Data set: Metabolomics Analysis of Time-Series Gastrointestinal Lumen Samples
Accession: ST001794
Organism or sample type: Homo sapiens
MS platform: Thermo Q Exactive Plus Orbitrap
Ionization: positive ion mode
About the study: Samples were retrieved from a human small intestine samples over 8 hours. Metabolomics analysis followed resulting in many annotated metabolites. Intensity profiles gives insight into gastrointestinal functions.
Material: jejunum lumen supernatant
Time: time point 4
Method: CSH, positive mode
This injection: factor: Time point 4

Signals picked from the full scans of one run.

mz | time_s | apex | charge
672.5284 | 163 | 4.3e5 | 1
479.1711 | 163 | 1.9e5 | -
214.0327 | 164 | 5.7e5 | -
142.9967 | 164 | 2.3e5 | -
214.1431 | 164 | 1.7e5 | -
417.2002 | 164 | 6.5e5 | -
628.5019 | 164 | 4.9e5 | 1
560.3705 | 164 | 2.5e5 | -
140.0687 | 164 | 2.4e5 | -
357.3012 | 164 | 1.9e5 | 1
365.1866 | 164 | 1.4e5 | -
236.1685 | 165 | 6.9e5 | 1
259.1485 | 165 | 6.8e5 | 1
322.2751 | 165 | 6.4e5 | 1
135.1020 | 165 | 6.0e5 | -
411.1834 | 165 | 5.3e5 | 1
343.1956 | 165 | 5.1e5 | 1
518.3235 | 165 | 4.1e5 | 1
546.3551 | 165 | 3.4e5 | 1
669.4191 | 165 | 2.5e5 | 1
675.4363 | 165 | 2.4e5 | 1
485.1880 | 165 | 2.2e5 | 1
742.5667 | 165 | 2.2e5 | -
647.4369 | 165 | 1.6e5 | -
653.4542 | 165 | 1.2e5 | -
765.6190 | 165 | 1.2e5 | -
359.1681 | 165 | 1.3e5 | -
427.1555 | 165 | 1.1e5 | -
584.4753 | 166 | 6.9e5 | 1
214.1500 | 166 | 4.7e5 | -
214.0358 | 166 | 4.0e5 | -
737.4071 | 166 | 1.6e5 | -
418.2036 | 166 | 1.5e5 | -
359.3280 | 166 | 1.3e5 | -
228.1970 | 166 | 1.1e5 | -
198.1967 | 166 | 1.1e5 | -
349.2749 | 166 | 3.9e5 | 1
460.2710 | 166 | 1.5e5 | -
533.4328 | 167 | 1.6e5 | -
442.3541 | 167 | 1.4e5 | 1
547.1586 | 167 | 1.4e5 | -
214.1166 | 167 | 1.2e5 | -
553.1758 | 167 | 1.2e5 | -
214.1124 | 167 | 1.1e5 | -
419.2782 | 168 | 5.9e5 | 1
414.3227 | 168 | 3.4e5 | 1
457.3306 | 168 | 3.1e5 | 1
480.4064 | 168 | 1.1e5 | -
496.4224 | 168 | 7.9e5 | 1
362.9275 | 168 | 1.3e5 | -
252.0467 | 168 | 1.2e5 | -
435.2520 | 168 | 1.1e5 | -
214.1466 | 168 | 5.4e5 | 1
288.9231 | 168 | 4.4e5 | -
220.9351 | 168 | 2.3e5 | -
356.9106 | 168 | 1.9e5 | -
418.3119 | 168 | 1.9e5 | 1
278.8942 | 168 | 1.8e5 | -
452.3960 | 169 | 7.8e5 | 1
408.3698 | 170 | 5.1e5 | 1
585.2726 | 170 | 2.6e5 | -
391.3430 | 170 | 1.2e5 | -
350.2553 | 171 | 2.5e5 | -
689.4066 | 171 | 2.3e5 | -
544.3396 | 171 | 2.1e5 | 1
349.2128 | 171 | 2.0e5 | -
522.3578 | 171 | 1.7e5 | 1
125.9867 | 171 | 1.5e5 | -
593.2774 | 171 | 1.3e5 | -
394.2180 | 171 | 1.2e5 | -
524.3732 | 171 | 7.7e5 | 1
387.1833 | 171 | 7.3e5 | 1
605.4537 | 171 | 5.5e5 | 1
681.5068 | 171 | 5.2e5 | 1
493.3267 | 171 | 4.8e5 | 1
319.1956 | 171 | 4.7e5 | -
969.7350 | 171 | 4.7e5 | 1
471.3447 | 171 | 4.1e5 | 1
393.2003 | 171 | 4.0e5 | 1
627.4360 | 171 | 3.7e5 | 1
298.2751 | 171 | 3.4e5 | 1
337.2062 | 171 | 3.0e5 | -
320.2573 | 171 | 2.9e5 | -
765.5457 | 171 | 2.9e5 | 1
364.3434 | 171 | 2.8e5 | -
395.2573 | 171 | 2.8e5 | 1
360.2225 | 171 | 2.7e5 | -
599.4369 | 171 | 2.6e5 | 1
341.1866 | 171 | 2.5e5 | -
743.5630 | 171 | 2.4e5 | 1
719.5451 | 171 | 2.3e5 | 1
621.4194 | 171 | 2.1e5 | 1
304.2621 | 171 | 2.0e5 | -
336.2521 | 171 | 1.8e5 | -
335.1680 | 171 | 1.3e5 | -
263.2380 | 171 | 1.3e5 | -
347.3166 | 171 | 1.3e5 | -
214.0638 | 171 | 1.3e5 | -
709.4996 | 171 | 1.2e5 | -
365.2016 | 171 | 1.1e5 | -
415.2129 | 171 | 1.1e5 | -
705.3793 | 171 | 1.0e5 | -
140.0687 | 172 | 5.9e5 | -
210.1107 | 172 | 2.2e5 | -
357.3013 | 172 | 1.9e5 | -
374.3273 | 172 | 1.6e5 | -
403.1558 | 172 | 1.5e5 | -
303.2906 | 172 | 1.4e5 | -
337.1684 | 172 | 1.4e5 | -
320.3173 | 172 | 1.2e5 | -
294.2440 | 172 | 1.2e5 | -
274.2752 | 172 | 5.2e5 | 1
455.1709 | 172 | 2.8e5 | 1
481.3153 | 172 | 2.4e5 | -
497.3452 | 172 | 2.3e5 | -
256.2281 | 172 | 2.3e5 | -
180.1026 | 172 | 1.4e5 | -
214.9575 | 172 | 1.2e5 | -
254.2127 | 172 | 1.1e5 | -
516.4027 | 172 | 1.1e5 | -
678.4736 | 173 | 2.9e5 | 1
700.4549 | 173 | 2.1e5 | -
523.1585 | 173 | 1.7e5 | -
164.9307 | 173 | 1.4e5 | -
757.3945 | 173 | 1.2e5 | -
198.1954 | 173 | 1.2e5 | -
297.2630 | 173 | 1.2e5 | -
353.3428 | 173 | 1.1e5 | -
513.1297 | 173 | 1.1e5 | -
443.2161 | 173 | 1.4e5 | -
135.1020 | 174 | 7.1e5 | -
348.2909 | 174 | 1.1e5 | -
359.3285 | 174 | 1.1e5 | -
302.3066 | 174 | 1.0e5 | -
214.0644 | 174 | 1.4e5 | -
214.1196 | 174 | 1.2e5 | -
220.0517 | 174 | 1.2e5 | -
214.0355 | 175 | 4.7e5 | -
214.1129 | 175 | 1.6e5 | -
244.1917 | 175 | 7.5e5 | 1
209.1546 | 175 | 7.3e5 | 1
424.2839 | 175 | 7.2e5 | 1
459.4172 | 175 | 6.7e5 | 1
208.1706 | 175 | 5.4e5 | 1
227.2125 | 175 | 5.4e5 | 1
173.1332 | 175 | 4.7e5 | 1
193.1595 | 175 | 4.7e5 | -
175.1488 | 175 | 4.5e5 | -
211.1703 | 175 | 4.4e5 | -
191.1436 | 175 | 4.3e5 | -
417.3702 | 175 | 4.3e5 | 1
163.1487 | 175 | 2.2e5 | -
236.1628 | 175 | 2.1e5 | -
266.1734 | 175 | 1.8e5 | -
445.4017 | 175 | 1.7e5 | -
286.2387 | 175 | 1.7e5 | -
209.1783 | 175 | 1.4e5 | -
368.3171 | 175 | 1.3e5 | -
362.3042 | 175 | 1.1e5 | -
210.1859 | 175 | 1.1e5 | -
555.1787 | 175 | 1.5e5 | -
793.6306 | 175 | 1.4e5 | -
266.1528 | 175 | 1.3e5 | -
554.1785 | 176 | 2.2e5 | -
556.1763 | 176 | 1.2e5 | -
135.1020 | 176 | 5.7e5 | 1
220.9351 | 177 | 2.5e5 | -
216.9235 | 177 | 2.7e5 | -
225.2101 | 177 | 1.1e5 | -
506.3806 | 177 | 1.0e5 | -
125.1078 | 178 | 2.1e5 | -
214.0364 | 178 | 3.5e5 | -
213.2290 | 178 | 1.6e5 | -
214.9572 | 178 | 1.3e5 | -
484.3679 | 178 | 1.2e5 | -
383.2571 | 178 | 1.1e5 | -
288.9231 | 179 | 5.2e5 | -
430.9153 | 179 | 1.7e5 | -
462.3546 | 179 | 1.6e5 | -
456.3487 | 179 | 1.5e5 | 1
356.9107 | 180 | 2.9e5 | -
158.9647 | 180 | 1.5e5 | -
352.8989 | 180 | 1.4e5 | -
440.3417 | 180 | 1.4e5 | -
135.1020 | 180 | 6.5e5 | -
721.4316 | 180 | 1.7e5 | -
218.9206 | 180 | 1.0e5 | -
278.8942 | 181 | 1.9e5 | -
196.1619 | 181 | 1.5e5 | -
818.6230 | 181 | 1.2e5 | -
346.8821 | 181 | 1.2e5 | -
424.8984 | 181 | 1.1e5 | -
252.0467 | 181 | 1.1e5 | -
226.9522 | 181 | 7.2e5 | -
602.4650 | 181 | 6.5e5 | 1
545.3817 | 181 | 3.1e5 | -
539.3003 | 181 | 2.8e5 | -
381.3007 | 181 | 2.7e5 | -
559.3977 | 181 | 2.6e5 | -
574.4335 | 181 | 2.1e5 | -
